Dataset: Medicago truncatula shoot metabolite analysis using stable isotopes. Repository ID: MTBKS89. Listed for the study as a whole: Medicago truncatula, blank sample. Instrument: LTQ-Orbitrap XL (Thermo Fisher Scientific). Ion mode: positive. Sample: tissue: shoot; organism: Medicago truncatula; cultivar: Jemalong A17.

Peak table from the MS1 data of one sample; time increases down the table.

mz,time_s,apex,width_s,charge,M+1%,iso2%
1070.060,2132,3.5e6,13,1,33,4
1069.557,2147,4.6e7,16,1,61,22
574.770,2147,1.3e6,30,2,63,-
923.501,2147,1.0e6,11,1,55,15
118.840,2149,2.9e6,14,-,-,-
118.840,2154,2.4e6,9,-,-,-
1091.540,2154,1.2e6,27,1,58,21
249.206,2186,1.9e6,18,1,14,1
271.188,2186,1.6e6,18,1,14,1
694.402,2191,8.0e5,9,1,37,6
677.375,2191,7.6e5,9,1,39,7
432.238,2193,4.5e6,16,1,28,3
387.180,2194,7.4e6,13,1,24,2
404.207,2194,7.2e6,13,1,26,3
409.162,2194,2.9e6,14,1,25,3
790.380,2194,1.8e6,9,1,47,13
795.336,2194,1.1e6,9,1,46,12
1155.558,2228,7.5e6,13,1,63,25
923.500,2261,1.8e6,13,1,56,17
476.278,2273,1.8e6,12,1,24,2
476.278,2312,8.4e5,10,1,26,-
315.087,2369,7.0e5,10,1,20,-
779.542,2385,1.3e6,338,-,-,-
778.539,2395,2.7e6,341,-,-,-
599.410,2418,8.7e5,13,1,45,9
518.325,2419,2.5e6,14,1,28,4
478.293,2425,3.3e6,11,1,24,2
497.311,2452,1.3e6,11,1,30,3
532.348,2452,9.1e5,11,1,32,4
358.368,2461,1.7e6,11,1,24,2
518.325,2472,2.2e6,15,1,28,3
478.293,2472,1.8e6,11,1,25,3
374.363,2481,1.3e6,11,1,24,2
170.097,2506,7.4e5,8,1,13,-
213.149,2511,2.0e6,13,1,13,-
170.097,2511,7.6e5,7,1,13,-
583.415,2532,1.5e6,11,1,46,9
454.293,2626,3.2e6,16,1,23,2
520.340,2653,2.4e6,18,1,28,4
758.570,2676,3.1e6,565,-,-,-
